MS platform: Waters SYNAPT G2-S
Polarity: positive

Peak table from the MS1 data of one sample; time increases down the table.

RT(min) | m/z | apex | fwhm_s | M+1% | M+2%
12.76 | 100.075 | 2.6e2 | 64 | - | -
12.76 | 132.081 | 1.6e2 | 31 | - | -
12.82 | 122.096 | 1.5e3 | 236 | - | -
12.82 | 201.072 | 1.3e3 | 249 | - | -
12.82 | 164.118 | 6.2e2 | 115 | - | -
12.82 | 218.919 | 5.4e2 | 92 | - | -
12.82 | 333.094 | 5.3e2 | 143 | - | -
12.82 | 285.129 | 4.4e2 | 128 | - | -
12.82 | 381.107 | 4.2e2 | 59 | - | -
12.82 | 113.071 | 3.2e2 | 167 | - | -
12.82 | 167.091 | 3.0e2 | 48 | - | -
12.82 | 252.874 | 3.0e2 | 28 | - | -
12.82 | 171.062 | 2.4e2 | 51 | - | -
12.82 | 126.103 | 2.0e2 | 28 | - | -
12.90 | 136.086 | 6.7e2 | 252 | - | -
12.90 | 149.081 | 5.6e2 | 53 | - | -
12.90 | 174.080 | 5.5e2 | 59 | - | -
12.90 | 152.081 | 4.9e2 | 229 | - | -
12.90 | 302.078 | 3.6e2 | 31 | - | -
12.90 | 189.052 | 3.5e2 | 64 | - | -
12.90 | 122.071 | 3.3e2 | 44 | - | -
12.90 | 255.057 | 3.0e2 | 31 | - | -
12.90 | 283.223 | 2.8e2 | 92 | - | -
12.90 | 204.112 | 2.0e2 | 25 | - | -
12.96 | 138.102 | 1.1e3 | 220 | - | -
12.96 | 139.914 | 5.1e2 | 64 | - | -
12.96 | 156.080 | 3.7e2 | 56 | - | -
12.96 | 159.092 | 2.5e2 | 79 | - | -
12.96 | 140.081 | 2.4e2 | 48 | - | -
13.01 | 179.063 | 1.3e3 | 249 | - | -
13.01 | 187.094 | 5.8e2 | 40 | - | -
13.01 | 385.290 | 5.5e2 | 52 | - | -
13.01 | 184.110 | 3.4e2 | 87 | - | -
13.01 | 227.123 | 2.7e2 | 39 | - | -
13.01 | 106.065 | 2.6e2 | 28 | - | -
13.01 | 110.059 | 2.2e2 | 79 | - | -
13.09 | 163.098 | 8.8e2 | 72 | - | -
13.09 | 271.185 | 6.5e2 | 28 | - | -
13.09 | 180.112 | 6.2e2 | 180 | - | -
13.09 | 141.102 | 3.8e2 | 64 | - | -
13.09 | 207.107 | 3.5e2 | 15 | - | -
13.09 | 136.075 | 2.9e2 | 43 | - | -
13.09 | 229.067 | 2.8e2 | 25 | - | -
13.15 | 165.113 | 2.1e3 | 36 | - | -
13.15 | 102.127 | 1.9e3 | 20 | - | -
13.15 | 315.177 | 1.0e3 | 100 | - | -
13.15 | 301.161 | 9.0e2 | 245 | - | -
13.15 | 123.940 | 8.1e2 | 68 | - | -
13.15 | 107.966 | 7.1e2 | 71 | - | -
13.15 | 360.240 | 6.3e2 | 28 | - | -
13.15 | 355.281 | 6.2e2 | 40 | - | -
13.15 | 379.914 | 6.1e2 | 23 | - | -
13.15 | 667.835 | 6.1e2 | 16 | - | -
13.15 | 181.108 | 4.7e2 | 31 | - | -
13.15 | 289.124 | 4.4e2 | 56 | - | -
13.15 | 429.318 | 3.6e2 | 31 | - | -
13.15 | 453.847 | 3.1e2 | 25 | - | -
13.15 | 398.240 | 3.0e2 | 84 | - | -
13.15 | 133.085 | 2.6e2 | 52 | - | -
13.15 | 251.046 | 2.0e2 | 28 | - | -
13.23 | 232.896 | 2.2e3 | 20 | - | -
13.23 | 105.953 | 2.0e3 | 20 | - | -
13.23 | 436.855 | 1.7e3 | 12 | - | -
13.23 | 368.869 | 1.6e3 | 21 | - | -
13.23 | 146.980 | 1.5e3 | 25 | - | -
13.23 | 274.872 | 1.1e3 | 21 | - | -
13.23 | 166.097 | 1.1e3 | 240 | - | -
13.23 | 248.870 | 1.1e3 | 25 | - | -
13.23 | 243.940 | 9.6e2 | 40 | - | -
13.23 | 259.914 | 9.4e2 | 64 | - | -
13.23 | 290.073 | 8.4e2 | 40 | - | -
13.23 | 692.831 | 8.4e2 | 12 | - | -
13.23 | 479.845 | 8.3e2 | 16 | - | -
13.23 | 792.758 | 8.2e2 | 12 | - | -
13.23 | 128.143 | 7.9e2 | 31 | - | -
13.23 | 178.122 | 7.2e2 | 28 | - | -
13.23 | 422.879 | 6.7e2 | 12 | - | -
13.23 | 710.805 | 6.5e2 | 16 | - | -
13.23 | 384.843 | 5.9e2 | 36 | - | -
13.23 | 531.863 | 5.2e2 | 16 | - | -
13.23 | 725.791 | 4.7e2 | 28 | - | -
13.23 | 275.887 | 4.4e2 | 48 | - | -
13.23 | 788.582 | 3.7e2 | 28 | - | -
13.23 | 817.662 | 3.3e2 | 36 | - | -
13.23 | 231.137 | 3.2e2 | 17 | - | -
13.23 | 193.108 | 3.1e2 | 41 | - | -
13.23 | 641.829 | 3.0e2 | 31 | - | -
13.23 | 118.065 | 2.6e2 | 56 | - | -
13.29 | 158.096 | 1.3e3 | 240 | - | -
13.29 | 231.123 | 1.1e3 | 20 | - | -
13.29 | 121.039 | 9.6e2 | 20 | - | -
13.29 | 249.046 | 6.3e2 | 17 | - | -
13.29 | 292.070 | 5.0e2 | 36 | - | -
13.43 | 130.957 | 2.3e3 | 15 | - | -
13.43 | 109.969 | 1.7e3 | 15 | - | -
13.43 | 122.964 | 1.6e3 | 20 | - | -
13.43 | 184.884 | 1.2e3 | 15 | - | -
13.43 | 133.063 | 1.0e3 | 28 | - | -
13.43 | 238.883 | 8.5e2 | 15 | - | -
13.43 | 101.986 | 3.9e2 | 51 | - | -
13.48 | 108.961 | 1.7e3 | 15 | - | -
13.48 | 156.890 | 1.2e3 | 23 | - | -
13.48 | 241.883 | 6.0e2 | 16 | - | -
13.56 | 230.889 | 1.1e3 | 31 | - | -
13.56 | 115.978 | 3.8e2 | 28 | - | -
13.56 | 220.112 | 3.7e2 | 24 | - | -
13.56 | 127.979 | 3.4e2 | 36 | - | -
13.62 | 357.841 | 6.7e2 | 20 | - | -
13.62 | 138.964 | 4.8e2 | 21 | - | -
13.62 | 185.891 | 2.8e2 | 40 | - | -
13.70 | 279.863 | 7.3e2 | 47 | - | -
13.70 | 218.865 | 4.3e2 | 40 | - | -
13.70 | 258.885 | 4.1e2 | 35 | - | -
13.70 | 219.896 | 4.0e2 | 55 | - | -
13.70 | 112.979 | 3.6e2 | 28 | - | -
13.70 | 136.462 | 3.5e2 | 24 | - | -
13.76 | 158.961 | 2.2e3 | 51 | - | -
13.76 | 114.971 | 1.7e3 | 36 | - | -
13.76 | 131.950 | 1.3e3 | 36 | - | -
13.76 | 262.856 | 1.2e3 | 36 | - | -
13.76 | 111.968 | 1.1e3 | 28 | - | -
13.76 | 181.932 | 1.0e3 | 55 | - | -
13.76 | 201.886 | 8.4e2 | 47 | - | -
13.76 | 196.912 | 8.3e2 | 55 | - | -
13.76 | 124.955 | 8.1e2 | 44 | - | -
13.76 | 247.891 | 7.6e2 | 44 | - | -
13.76 | 275.886 | 7.1e2 | 20 | - | -
13.76 | 307.859 | 7.0e2 | 59 | - | -
13.76 | 138.960 | 6.0e2 | 39 | - | -
13.76 | 139.963 | 5.0e2 | 39 | - | -
13.76 | 192.931 | 4.7e2 | 20 | - | -
13.76 | 197.910 | 4.3e2 | 23 | - | -
13.76 | 303.878 | 3.8e2 | 36 | - | -
13.76 | 216.931 | 3.7e2 | 20 | - | -
13.76 | 411.753 | 3.4e2 | 47 | - | -
13.76 | 392.807 | 3.4e2 | 20 | - | -
13.76 | 124.975 | 3.1e2 | 12 | - | -
13.76 | 155.961 | 2.8e2 | 24 | - | -
13.83 | 112.955 | 2.3e3 | 55 | - | -
13.83 | 117.934 | 1.9e3 | 55 | - | -
13.83 | 191.939 | 1.7e3 | 39 | - | -
13.83 | 208.943 | 1.6e3 | 59 | - | -
13.83 | 172.976 | 1.2e3 | 44 | - | -
13.83 | 116.950 | 1.0e3 | 44 | - | -
13.83 | 101.940 | 9.8e2 | 28 | - | -
13.83 | 135.992 | 6.2e2 | 49 | - | -
13.83 | 177.967 | 4.3e2 | 20 | - | -
13.83 | 234.863 | 4.0e2 | 23 | - | -
13.83 | 392.814 | 4.0e2 | 28 | - | -
13.83 | 193.943 | 3.8e2 | 11 | - | -
13.83 | 181.071 | 3.2e2 | 31 | - | -
13.83 | 207.108 | 2.9e2 | 55 | - | -
13.83 | 183.955 | 2.8e2 | 39 | - | -
13.83 | 255.945 | 2.7e2 | 28 | - | -
13.83 | 186.954 | 2.6e2 | 55 | - | -
13.89 | 130.966 | 2.1e3 | 51 | - | -
13.89 | 115.966 | 1.3e3 | 42 | - | -
13.89 | 322.889 | 5.9e2 | 36 | - | -
13.89 | 357.834 | 2.9e2 | 34 | - | -
13.89 | 114.935 | 2.1e2 | 36 | - | -
13.89 | 274.889 | 1.9e2 | 47 | - | -
13.95 | 237.933 | 1.3e3 | 60 | - | -
13.95 | 276.884 | 7.1e2 | 36 | - | -
13.95 | 173.983 | 5.9e2 | 44 | - | -
13.95 | 193.929 | 5.7e2 | 39 | - | -
13.95 | 322.885 | 4.1e2 | 23 | - | -
13.95 | 114.959 | 3.8e2 | 31 | - | -
13.95 | 194.926 | 3.8e2 | 28 | - | -
13.95 | 222.957 | 3.6e2 | 44 | - | -
13.95 | 234.859 | 3.3e2 | 24 | - | -
13.95 | 157.961 | 3.2e2 | 28 | - | -
13.95 | 172.861 | 2.1e2 | 36 | - | -
13.95 | 269.873 | 2.0e2 | 36 | - | -
14.02 | 211.926 | 5.2e2 | 24 | - | -
14.02 | 246.892 | 3.1e2 | 52 | - | -
14.02 | 110.961 | 2.2e2 | 32 | - | -
14.02 | 280.867 | 1.9e2 | 67 | - | -
14.02 | 197.916 | 1.9e2 | 59 | - | -
14.02 | 143.038 | 1.2e2 | 40 | - | -
14.08 | 289.909 | 2.2e2 | 32 | - | -
14.08 | 103.008 | 2.0e2 | 47 | - | -
14.08 | 110.976 | 1.9e2 | 36 | - | -
14.08 | 186.921 | 1.3e2 | 32 | - | -
14.08 | 291.860 | 1.3e2 | 24 | - | -
14.08 | 363.861 | 1.0e2 | 31 | - | -
14.16 | 192.928 | 3.3e2 | 24 | - | -
14.16 | 199.181 | 3.0e2 | 39 | - | -
14.16 | 133.911 | 2.6e2 | 42 | - | -
14.16 | 227.946 | 1.9e2 | 28 | - | -
14.16 | 183.921 | 1.9e2 | 59 | - | -
14.16 | 339.831 | 1.7e2 | 28 | - | -
14.16 | 375.853 | 1.6e2 | 24 | - | -
14.16 | 168.922 | 1.5e2 | 39 | - | -
14.16 | 194.954 | 1.4e2 | 31 | - | -
14.16 | 329.846 | 1.4e2 | 42 | - | -
14.22 | 100.957 | 5.8e2 | 32 | - | -
14.22 | 335.862 | 2.3e2 | 24 | - | -
14.22 | 285.881 | 2.1e2 | 47 | - | -
14.29 | 286.919 | 7.3e2 | 31 | - | -
14.29 | 309.935 | 5.9e2 | 52 | - | -
